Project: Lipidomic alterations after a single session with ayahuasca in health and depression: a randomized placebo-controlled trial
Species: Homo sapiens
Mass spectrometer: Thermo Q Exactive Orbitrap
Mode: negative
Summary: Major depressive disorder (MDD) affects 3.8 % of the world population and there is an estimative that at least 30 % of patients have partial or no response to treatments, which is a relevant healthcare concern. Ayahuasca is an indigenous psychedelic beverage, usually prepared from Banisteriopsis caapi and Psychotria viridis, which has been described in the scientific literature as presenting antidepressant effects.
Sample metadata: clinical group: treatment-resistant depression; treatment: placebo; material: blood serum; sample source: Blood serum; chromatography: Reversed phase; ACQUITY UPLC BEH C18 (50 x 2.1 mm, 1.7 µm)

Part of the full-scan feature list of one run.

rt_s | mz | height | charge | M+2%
640 | 407.2827 | 2.3e5 | - | -
640 | 300.9121 | 2.1e5 | - | -
640 | 178.9430 | 1.9e5 | - | -
640 | 750.3337 | 1.7e5 | - | -
641 | 769.3672 | 3.6e5 | - | -
641 | 334.9929 | 3.5e5 | - | -
641 | 328.8848 | 2.9e5 | - | -
641 | 418.9548 | 1.9e5 | - | -
642 | 121.9441 | 4.1e5 | - | -
642 | 688.3108 | 4.0e5 | - | -
642 | 674.3496 | 3.9e5 | - | -
642 | 290.8836 | 3.3e5 | - | -
642 | 297.0081 | 3.2e5 | - | -
642 | 466.4711 | 3.1e5 | - | -
642 | 371.2077 | 3.0e5 | - | -
642 | 762.5083 | 2.7e5 | - | -
642 | 195.9332 | 2.6e5 | - | -
642 | 254.9067 | 2.6e5 | - | -
642 | 761.7034 | 2.6e5 | - | -
642 | 373.0107 | 2.5e5 | - | -
642 | 413.2207 | 2.4e5 | - | -
642 | 287.0446 | 2.2e5 | - | -
643 | 318.0370 | 3.0e5 | - | -
643 | 727.2818 | 2.6e5 | - | -
643 | 483.0015 | 2.5e5 | - | -
643 | 839.3257 | 3.2e5 | - | -
643 | 549.5255 | 3.2e5 | - | -
643 | 457.9991 | 3.1e5 | - | -
643 | 187.0976 | 2.6e5 | - | -
644 | 492.9624 | 3.3e5 | - | -
645 | 875.3015 | 3.7e5 | - | -
645 | 300.0812 | 3.5e5 | - | -
645 | 224.0234 | 3.3e5 | - | -
645 | 491.2462 | 2.8e5 | - | -
645 | 651.5202 | 2.3e5 | - | -
645 | 552.3649 | 2.1e5 | - | -
645 | 203.0297 | 2.1e5 | - | -
645 | 621.2079 | 1.9e5 | - | -
645 | 531.2840 | 3.7e5 | - | -
645 | 405.2677 | 3.3e5 | - | -
645 | 487.2904 | 2.9e5 | - | -
645 | 612.3671 | 2.8e5 | - | -
645 | 459.3275 | 2.6e5 | - | -
645 | 216.9178 | 2.4e5 | - | -
645 | 234.1579 | 2.1e5 | - | -
646 | 371.1707 | 3.3e5 | - | -
646 | 556.8572 | 3.0e5 | - | -
646 | 183.1026 | 2.2e5 | - | -
646 | 376.8911 | 1.6e5 | - | -
647 | 253.2174 | 2.2e5 | - | -
647 | 476.9081 | 2.1e5 | - | -
647 | 327.2543 | 2.1e5 | - | -
648 | 749.7032 | 3.5e5 | - | -
648 | 485.3078 | 3.0e5 | - | -
648 | 347.1713 | 2.5e5 | - | -
648 | 252.9787 | 2.3e5 | - | -
648 | 343.1762 | 2.3e5 | - | -
648 | 314.9805 | 2.2e5 | - | -
648 | 204.0001 | 2.1e5 | - | -
649 | 298.2470 | 2.2e5 | - | -
649 | 303.1449 | 2.0e5 | - | -
650 | 900.5950 | 3.5e5 | - | -
650 | 284.0305 | 3.3e5 | - | -
650 | 334.9384 | 3.2e5 | - | -
650 | 803.7491 | 2.6e5 | - | -
650 | 592.9211 | 2.2e5 | - | -
650 | 437.0260 | 2.2e5 | - | -
651 | 101.0608 | 2.3e5 | - | -
651 | 280.9795 | 2.2e5 | - | -
652 | 738.5086 | 2.7e5 | - | -
652 | 199.0528 | 2.5e5 | - | -
652 | 140.9725 | 2.5e5 | - | -
652 | 876.3020 | 2.0e5 | - | -
652 | 275.0263 | 3.5e5 | - | -
652 | 416.9759 | 3.2e5 | - | -
652 | 287.0448 | 2.7e5 | - | -
652 | 447.2717 | 2.2e5 | - | -
652 | 661.5261 | 2.1e5 | - | -
653 | 623.5736 | 3.6e5 | - | -
653 | 605.4629 | 3.4e5 | - | -
653 | 408.8702 | 2.6e5 | - | -
653 | 211.1340 | 2.1e5 | - | -
653 | 415.1977 | 2.1e5 | - | -
653 | 150.0018 | 1.8e5 | - | -
654 | 429.2132 | 2.3e5 | - | -
655 | 791.7497 | 3.0e5 | - | -
655 | 745.7079 | 2.6e5 | - | -
655 | 198.9756 | 2.4e5 | - | -
655 | 141.0616 | 2.4e5 | - | -
655 | 217.0880 | 2.2e5 | - | -
655 | 290.8836 | 1.9e5 | - | -
655 | 565.5210 | 1.9e5 | - | -
655 | 440.9495 | 3.2e5 | - | -
655 | 216.0044 | 3.0e5 | - | -
655 | 689.5579 | 2.9e5 | - | -
655 | 301.0109 | 2.8e5 | - | -
655 | 202.9970 | 2.8e5 | - | -
655 | 360.0167 | 2.1e5 | - | -
655 | 748.7264 | 1.8e5 | - | -
655 | 173.1182 | 1.8e5 | - | -
655 | 215.1289 | 1.8e5 | - | -
656 | 363.2027 | 2.9e5 | - | -
656 | 494.5027 | 2.7e5 | - | -
656 | 203.9908 | 2.5e5 | - | -
656 | 248.0802 | 2.4e5 | - | -
656 | 104.3034 | 1.8e5 | - | -
657 | 529.4627 | 2.9e5 | - | -
657 | 289.1296 | 2.2e5 | - | -
657 | 301.2021 | 2.2e5 | - | -
657 | 194.9887 | 2.1e5 | - | -
658 | 302.9991 | 3.7e5 | - | -
658 | 289.1659 | 3.7e5 | - | -
659 | 747.7234 | 3.5e5 | - | -
659 | 925.8100 | 3.2e5 | - | -
659 | 186.1136 | 2.2e5 | - | -
660 | 627.5595 | 3.8e5 | - | -
660 | 759.4036 | 3.0e5 | 1 | -
660 | 952.8294 | 2.4e5 | - | -
660 | 399.2388 | 2.1e5 | - | -
660 | 419.2284 | 1.6e5 | - | -
660 | 183.1026 | 2.9e5 | - | -
660 | 358.9620 | 2.7e5 | - | -
660 | 549.3649 | 2.4e5 | - | -
660 | 327.1902 | 2.2e5 | - | -
661 | 706.6357 | 3.8e5 | - | -
661 | 603.2516 | 3.0e5 | - | -
661 | 309.2052 | 2.7e5 | - | -
661 | 507.4783 | 2.4e5 | - | -
661 | 746.5132 | 2.3e5 | - | -
661 | 492.9623 | 2.0e5 | - | -
662 | 464.0158 | 3.6e5 | - | -
662 | 684.5977 | 3.6e5 | - | -
662 | 216.9181 | 2.2e5 | - | -
663 | 789.7698 | 3.8e5 | - | -
663 | 377.9671 | 2.2e5 | - | -
663 | 787.7555 | 1.9e5 | - | -
663 | 371.1713 | 2.3e5 | - | -
663 | 395.3895 | 2.2e5 | - | -
663 | 312.9730 | 1.8e5 | - | -
665 | 459.3273 | 2.8e5 | - | -
665 | 432.9504 | 1.8e5 | - | -
665 | 287.1865 | 1.8e5 | - | -
665 | 840.5762 | 3.1e5 | - | -
665 | 503.2865 | 2.2e5 | - | -
665 | 199.1340 | 2.1e5 | - | -
665 | 135.0451 | 1.9e5 | - | -
665 | 475.1754 | 1.8e5 | - | -
666 | 708.6519 | 3.7e5 | - | -
666 | 306.0267 | 3.5e5 | - | -
666 | 702.5971 | 3.1e5 | - | -
666 | 919.5681 | 2.6e5 | - | -
666 | 889.5128 | 2.6e5 | - | -
666 | 415.1974 | 2.6e5 | - | -
666 | 301.1294 | 2.5e5 | - | -
666 | 291.0078 | 2.0e5 | - | -
667 | 909.5646 | 3.6e5 | - | -
667 | 257.0520 | 2.7e5 | - | -
667 | 403.2703 | 2.2e5 | - | -
667 | 837.5601 | 2.1e5 | - | -
667 | 203.0296 | 1.7e5 | - | -
667 | 438.9794 | 1.6e5 | - | -
668 | 760.7636 | 4.0e5 | - | -
668 | 750.5570 | 3.5e5 | - | -
668 | 378.9852 | 2.5e5 | - | -
668 | 489.2707 | 2.4e5 | - | -
668 | 327.1450 | 2.1e5 | - | -
668 | 362.9818 | 3.6e5 | - | -
668 | 951.5642 | 2.7e5 | - | -
668 | 200.1737 | 2.4e5 | - | -
668 | 213.0156 | 2.2e5 | - | -
668 | 383.1440 | 2.2e5 | - | -
668 | 174.9548 | 2.0e5 | - | -
669 | 333.1923 | 2.7e5 | - | -
669 | 341.2334 | 2.5e5 | - | -
669 | 116.9286 | 1.8e5 | - | -
670 | 925.5772 | 3.8e5 | - | -
670 | 466.4711 | 2.5e5 | - | -
670 | 877.5311 | 2.4e5 | - | -
670 | 429.2497 | 2.3e5 | - | -
670 | 469.0295 | 3.8e5 | - | -
670 | 869.6114 | 2.6e5 | - | -
670 | 303.1451 | 2.4e5 | - | -
670 | 660.5540 | 2.3e5 | - | -
671 | 621.0012 | 3.5e5 | - | -
671 | 875.5718 | 3.2e5 | - | -
671 | 1008.5841 | 2.4e5 | - | -
672 | 1042.5281 | 4.0e5 | - | -
672 | 298.2469 | 2.7e5 | - | -
673 | 1003.6074 | 3.4e5 | 1 | -
673 | 475.1753 | 2.7e5 | - | -
673 | 457.2454 | 2.5e5 | - | -
673 | 1007.5847 | 2.3e5 | - | -
673 | 964.5527 | 2.1e5 | - | -
673 | 651.2462 | 2.1e5 | - | -
673 | 204.0001 | 2.1e5 | - | -
673 | 102.8500 | 1.6e5 | - | -
673 | 937.5958 | 3.3e5 | - | -
673 | 962.5546 | 3.0e5 | - | -
674 | 184.0979 | 2.9e5 | - | -
674 | 101.0608 | 2.7e5 | - | -
